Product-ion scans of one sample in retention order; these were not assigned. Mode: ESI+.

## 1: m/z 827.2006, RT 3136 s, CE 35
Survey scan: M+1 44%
strong (>30%): 271.113 519.151
medium (5-30%): 433.198 520.209
weak (<5%): 291.166 579.237 651.169

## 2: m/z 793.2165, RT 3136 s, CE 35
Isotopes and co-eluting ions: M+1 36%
strong (>30%): 271.087 519.167
medium (5-30%): 433.106 545.313
weak (<5%): 475.192

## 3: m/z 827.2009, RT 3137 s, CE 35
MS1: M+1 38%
strong (>30%): 271.103 519.172
medium (5-30%): 433.167
weak (<5%): 291.151 579.182

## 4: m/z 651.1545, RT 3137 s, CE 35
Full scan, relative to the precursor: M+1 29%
strong (>30%): 271.070 519.145
medium (5-30%): 565.189
weak (<5%): 433.113 475.203

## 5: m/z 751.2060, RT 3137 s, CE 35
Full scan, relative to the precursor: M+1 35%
strong (>30%): 271.067 519.162
medium (5-30%): 433.130 503.221
weak (<5%): 475.205 665.282

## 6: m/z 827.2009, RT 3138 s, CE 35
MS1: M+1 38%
strong (>30%): 271.111 519.176
medium (5-30%): 433.149
weak (<5%): 291.164 520.151 579.255

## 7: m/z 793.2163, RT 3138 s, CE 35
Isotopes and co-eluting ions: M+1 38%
strong (>30%): 271.090 519.136
medium (5-30%): 433.093 545.328
weak (<5%): 475.146

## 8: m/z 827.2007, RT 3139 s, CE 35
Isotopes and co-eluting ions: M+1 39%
strong (>30%): 271.158 519.164
medium (5-30%): 433.172 579.318
weak (<5%): 291.141 475.188 651.230

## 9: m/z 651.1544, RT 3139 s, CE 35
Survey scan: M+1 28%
strong (>30%): 271.077 519.135
medium (5-30%): 433.095 565.144
weak (<5%): 475.233

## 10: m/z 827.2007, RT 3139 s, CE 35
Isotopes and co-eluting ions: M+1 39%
strong (>30%): 271.097 519.153
medium (5-30%): 433.153 520.248
weak (<5%): 291.131 579.206 651.304

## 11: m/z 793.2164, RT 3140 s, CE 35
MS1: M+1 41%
strong (>30%): 271.116 519.183
medium (5-30%): 433.190 545.296
weak (<5%): 475.303

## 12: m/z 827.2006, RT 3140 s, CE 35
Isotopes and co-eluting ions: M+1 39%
strong (>30%): 271.114 519.160
medium (5-30%): 433.152
weak (<5%): 291.140 579.220 651.221

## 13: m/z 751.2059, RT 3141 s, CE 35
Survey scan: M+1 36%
strong (>30%): 271.084 519.153
medium (5-30%): 301.185 433.173 503.294
weak (<5%): 233.055 475.247 665.264

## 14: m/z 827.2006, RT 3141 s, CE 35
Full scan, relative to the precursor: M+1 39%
strong (>30%): 271.062 519.168
medium (5-30%): 433.179 520.184 579.172
weak (<5%): 272.160 291.111 651.190

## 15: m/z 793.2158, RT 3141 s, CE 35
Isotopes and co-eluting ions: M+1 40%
strong (>30%): 271.055 519.244
medium (5-30%): 433.158 545.265
weak (<5%): 475.264

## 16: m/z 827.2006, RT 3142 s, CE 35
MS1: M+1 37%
strong (>30%): 271.032 519.147
medium (5-30%): 433.179 579.161
weak (<5%): 291.170 475.181

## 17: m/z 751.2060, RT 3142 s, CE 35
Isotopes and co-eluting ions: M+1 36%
strong (>30%): 271.096 519.143
medium (5-30%): 301.112 433.190 463.198 503.294
weak (<5%): 665.183

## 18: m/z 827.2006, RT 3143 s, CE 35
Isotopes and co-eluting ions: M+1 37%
strong (>30%): 271.085 519.207
medium (5-30%): 433.136 520.157 579.223
weak (<5%): 291.184

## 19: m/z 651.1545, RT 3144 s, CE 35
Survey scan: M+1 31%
strong (>30%): 271.068 519.211
medium (5-30%): 433.139 565.128

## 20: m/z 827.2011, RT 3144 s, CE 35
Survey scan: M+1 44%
strong (>30%): 271.059 519.142
medium (5-30%): 291.067 433.186
weak (<5%): 475.181 579.140 651.286

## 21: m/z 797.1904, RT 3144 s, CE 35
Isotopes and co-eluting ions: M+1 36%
strong (>30%): 271.084 519.278
medium (5-30%): 433.111 549.233
weak (<5%): 261.131 651.270

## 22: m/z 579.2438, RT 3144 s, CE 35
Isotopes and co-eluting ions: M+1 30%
strong (>30%): 357.097 441.166 459.243 561.234
medium (5-30%): 252.135 310.233 477.195 495.295 543.199
weak (<5%): 515.357

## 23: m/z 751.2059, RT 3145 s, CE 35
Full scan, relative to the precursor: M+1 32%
strong (>30%): 271.156 519.182
medium (5-30%): 301.069 433.173 503.357
weak (<5%): 463.091 475.162 665.250

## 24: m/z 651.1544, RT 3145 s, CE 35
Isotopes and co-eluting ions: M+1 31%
strong (>30%): 271.099 519.161
medium (5-30%): 433.216
weak (<5%): 565.311

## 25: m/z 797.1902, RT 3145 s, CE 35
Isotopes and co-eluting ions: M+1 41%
strong (>30%): 271.065 519.136
medium (5-30%): 433.172 549.157
weak (<5%): 261.114 651.267

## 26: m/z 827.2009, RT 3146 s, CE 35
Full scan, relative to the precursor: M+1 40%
strong (>30%): 271.152 519.181
medium (5-30%): 291.166 433.180 579.303
weak (<5%): 651.179

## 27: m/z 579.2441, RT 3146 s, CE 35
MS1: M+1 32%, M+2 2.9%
strong (>30%): 357.165 441.135 459.215 561.226
medium (5-30%): 252.201 310.234 477.177 495.297 543.223
weak (<5%): 515.315

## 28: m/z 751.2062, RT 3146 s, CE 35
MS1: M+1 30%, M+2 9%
strong (>30%): 271.048 519.185
medium (5-30%): 301.167 433.238 463.112 503.232
weak (<5%): 475.140 665.216

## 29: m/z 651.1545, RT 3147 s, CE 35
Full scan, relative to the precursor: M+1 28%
strong (>30%): 271.053 519.210
medium (5-30%): 565.169
weak (<5%): 433.149 475.109

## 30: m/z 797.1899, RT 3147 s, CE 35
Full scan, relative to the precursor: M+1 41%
strong (>30%): 271.093 519.231
medium (5-30%): 433.191 549.210
weak (<5%): 261.139 651.270

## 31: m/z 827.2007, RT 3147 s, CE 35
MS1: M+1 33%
strong (>30%): 271.072 519.154
medium (5-30%): 433.156
weak (<5%): 291.197 579.092 651.277

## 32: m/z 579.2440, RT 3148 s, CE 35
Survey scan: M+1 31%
strong (>30%): 357.153 441.114 459.187 561.168
medium (5-30%): 252.151 310.281 477.170 543.199
weak (<5%): 495.175 515.273

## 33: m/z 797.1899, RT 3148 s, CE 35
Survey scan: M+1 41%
strong (>30%): 271.066 519.153
medium (5-30%): 433.173 520.201 549.204
weak (<5%): 261.132 272.165 651.134

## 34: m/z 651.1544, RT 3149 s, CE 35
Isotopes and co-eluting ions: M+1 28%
strong (>30%): 271.060 519.162
medium (5-30%): 433.208 565.103
weak (<5%): 475.215

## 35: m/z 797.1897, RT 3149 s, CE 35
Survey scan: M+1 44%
strong (>30%): 271.077 519.238
medium (5-30%): 433.141 549.277
weak (<5%): 261.045 651.158

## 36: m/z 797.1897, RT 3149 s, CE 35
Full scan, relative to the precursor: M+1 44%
strong (>30%): 271.079 519.176
medium (5-30%): 272.181 433.149 520.238 549.175
weak (<5%): 260.990 475.135 651.164

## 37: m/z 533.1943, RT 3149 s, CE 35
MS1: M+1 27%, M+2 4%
strong (>30%): 403.180 515.257
medium (5-30%): 220.870 261.184 271.180 514.336
weak (<5%): 326.237 503.251 523.947

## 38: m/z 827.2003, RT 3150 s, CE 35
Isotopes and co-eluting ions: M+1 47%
strong (>30%): 271.111 519.207
medium (5-30%): 433.056 579.157
weak (<5%): 291.235 308.995 561.188 651.311 809.211

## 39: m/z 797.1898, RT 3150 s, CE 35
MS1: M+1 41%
strong (>30%): 271.082 519.219
medium (5-30%): 433.167 651.200
weak (<5%): 261.065 475.139 549.296

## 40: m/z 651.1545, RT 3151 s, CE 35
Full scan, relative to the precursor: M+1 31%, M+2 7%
strong (>30%): 271.052 519.230
medium (5-30%): 433.139 565.119
weak (<5%): 475.140

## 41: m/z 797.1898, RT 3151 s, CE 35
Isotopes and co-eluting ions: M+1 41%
strong (>30%): 271.108 519.193
medium (5-30%): 272.127 433.124 520.205 549.190
weak (<5%): 261.164 651.115

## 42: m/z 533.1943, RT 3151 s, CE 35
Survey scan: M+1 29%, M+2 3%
strong (>30%): 403.112 515.351
medium (5-30%): 261.209 271.065 326.155 514.271
weak (<5%): 382.687 489.409 523.651

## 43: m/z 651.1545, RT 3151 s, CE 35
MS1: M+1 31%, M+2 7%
strong (>30%): 271.086 519.175
medium (5-30%): 272.140 520.287 565.212
weak (<5%): 433.124 475.196

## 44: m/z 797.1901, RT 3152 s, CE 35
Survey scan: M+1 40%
strong (>30%): 271.098 519.235
medium (5-30%): 433.170 549.164 651.238
weak (<5%): 261.041 475.119

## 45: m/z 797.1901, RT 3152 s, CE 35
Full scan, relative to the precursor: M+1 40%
strong (>30%): 271.124 519.171
medium (5-30%): 433.118 520.183 549.152
weak (<5%): 261.170 272.170 475.203 651.155

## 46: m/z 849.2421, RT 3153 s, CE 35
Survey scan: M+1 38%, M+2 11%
strong (>30%): 271.164 519.165 831.348
medium (5-30%): 433.059 565.306 583.281 601.355 787.311 813.095 830.735

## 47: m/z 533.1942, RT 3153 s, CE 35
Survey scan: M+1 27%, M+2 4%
strong (>30%): 403.146 515.417
medium (5-30%): 261.140 271.098 326.221 514.695
weak (<5%): 487.174 489.325

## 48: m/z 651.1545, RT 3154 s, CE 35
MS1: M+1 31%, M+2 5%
strong (>30%): 271.132 519.159
medium (5-30%): 565.239
weak (<5%): 433.194

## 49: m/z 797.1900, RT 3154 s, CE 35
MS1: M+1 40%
strong (>30%): 271.081 519.151
medium (5-30%): 433.108 549.158 651.198
weak (<5%): 261.097

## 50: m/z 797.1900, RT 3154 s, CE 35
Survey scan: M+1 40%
strong (>30%): 271.069 519.158
medium (5-30%): 272.141 433.087 520.166 549.238
weak (<5%): 261.096 651.190

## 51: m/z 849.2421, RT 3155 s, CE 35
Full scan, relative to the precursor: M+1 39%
strong (>30%): 271.069 519.149 831.196
medium (5-30%): 433.197 565.273 583.195 787.192 813.226
weak (<5%): 601.220

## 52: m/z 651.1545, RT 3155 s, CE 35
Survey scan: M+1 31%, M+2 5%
strong (>30%): 271.092 519.157
medium (5-30%): 272.100 520.263 565.153
weak (<5%): 433.157 475.139

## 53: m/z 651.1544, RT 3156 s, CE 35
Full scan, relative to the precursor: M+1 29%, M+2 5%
strong (>30%): 271.086 519.186
medium (5-30%): 565.123
weak (<5%): 433.180 475.180

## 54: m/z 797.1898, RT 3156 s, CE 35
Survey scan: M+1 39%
strong (>30%): 271.078 519.165
medium (5-30%): 433.086 549.168
weak (<5%): 261.083 651.176

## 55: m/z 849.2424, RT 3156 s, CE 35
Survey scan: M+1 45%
strong (>30%): 271.166 519.163 831.114
medium (5-30%): 433.166 565.256 583.285 787.301 813.172

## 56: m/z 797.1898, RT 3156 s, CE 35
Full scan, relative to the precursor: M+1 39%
strong (>30%): 271.094 519.191
medium (5-30%): 272.185 433.125 520.132 549.129 651.211
weak (<5%): 261.092

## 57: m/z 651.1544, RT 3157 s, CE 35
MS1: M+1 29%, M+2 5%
strong (>30%): 271.090 519.189
medium (5-30%): 272.190 520.303 565.171
weak (<5%): 433.097 475.189

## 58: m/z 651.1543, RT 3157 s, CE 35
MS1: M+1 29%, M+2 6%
strong (>30%): 271.114 519.172
medium (5-30%): 433.193 565.223

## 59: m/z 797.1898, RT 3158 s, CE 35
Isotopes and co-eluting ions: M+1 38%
strong (>30%): 271.085 519.113
medium (5-30%): 433.056
weak (<5%): 261.139 549.253 651.256

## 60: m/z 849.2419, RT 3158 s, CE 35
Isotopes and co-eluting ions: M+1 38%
strong (>30%): 271.065 519.216 831.345
medium (5-30%): 433.066 565.275 583.230 787.177 830.669
weak (<5%): 601.276 813.374

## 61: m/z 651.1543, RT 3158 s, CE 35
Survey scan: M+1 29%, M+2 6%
strong (>30%): 271.103 519.161
medium (5-30%): 272.115 520.253 565.154
weak (<5%): 433.199 475.245

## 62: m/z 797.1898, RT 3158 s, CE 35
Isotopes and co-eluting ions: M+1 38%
strong (>30%): 271.060 519.160
medium (5-30%): 272.155 433.076 520.174 549.238
weak (<5%): 261.149 475.216 651.218

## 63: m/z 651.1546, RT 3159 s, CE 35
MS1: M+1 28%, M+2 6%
strong (>30%): 271.069 519.177
weak (<5%): 433.261 475.227 565.167

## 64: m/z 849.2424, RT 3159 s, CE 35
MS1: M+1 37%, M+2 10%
strong (>30%): 271.113 519.180 831.303
medium (5-30%): 433.095 583.194 787.176 830.667
weak (<5%): 565.339 601.227 813.148

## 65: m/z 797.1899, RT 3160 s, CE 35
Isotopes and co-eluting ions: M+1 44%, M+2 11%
strong (>30%): 271.085 519.179
medium (5-30%): 433.061 549.199 651.142
weak (<5%): 261.157 475.289 711.151

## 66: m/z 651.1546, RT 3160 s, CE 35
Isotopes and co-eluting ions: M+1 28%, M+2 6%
strong (>30%): 271.082 519.142
medium (5-30%): 272.105 520.253 565.115
weak (<5%): 433.147 475.175

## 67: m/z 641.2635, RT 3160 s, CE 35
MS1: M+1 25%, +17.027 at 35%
strong (>30%): 302.970 465.401 596.870 609.312 622.538 623.280
medium (5-30%): 301.299 476.144 479.203 507.231 508.157 538.921 558.456 567.100 581.147 604.608 605.524 612.072

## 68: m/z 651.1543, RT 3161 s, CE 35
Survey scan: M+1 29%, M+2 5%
strong (>30%): 271.072 519.139
medium (5-30%): 565.197
weak (<5%): 433.036 475.178

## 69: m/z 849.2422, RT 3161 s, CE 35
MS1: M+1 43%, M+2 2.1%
strong (>30%): 271.115 519.201 831.143
medium (5-30%): 433.170 565.350 583.345 787.297 813.126
weak (<5%): 601.275

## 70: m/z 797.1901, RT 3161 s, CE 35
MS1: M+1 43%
strong (>30%): 271.166 519.175
medium (5-30%): 433.175 549.121
weak (<5%): 261.148 651.216 779.219

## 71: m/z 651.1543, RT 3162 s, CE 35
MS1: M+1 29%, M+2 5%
strong (>30%): 271.077 519.124
medium (5-30%): 272.070 520.240 565.130
weak (<5%): 433.086 475.269

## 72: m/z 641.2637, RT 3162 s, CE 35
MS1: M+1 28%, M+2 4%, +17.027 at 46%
strong (>30%): 465.296 476.254 597.505 622.518 623.310
medium (5-30%): 301.195 302.130 303.236 304.275 479.560 509.449 537.366 595.404 596.341 609.441 613.174 619.603 632.032

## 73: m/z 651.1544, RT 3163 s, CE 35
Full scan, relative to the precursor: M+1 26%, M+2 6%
strong (>30%): 271.058 519.137
medium (5-30%): 565.182
weak (<5%): 433.217 475.123

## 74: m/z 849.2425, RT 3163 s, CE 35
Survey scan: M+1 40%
strong (>30%): 271.092 519.242 831.278
medium (5-30%): 433.059 565.203 583.141 787.319 830.660
weak (<5%): 601.281 813.072

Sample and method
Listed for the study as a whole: Petroselinum crispum, blank sample
Mass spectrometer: LTQ-FT (Thermo Fisher Scientific)
Run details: cultivar: Paramount; treatment: cultivation shelf grown; organism: Petroselinum crispum; tissue: shoot
Title: LC-MS analysis of parsley
Accession: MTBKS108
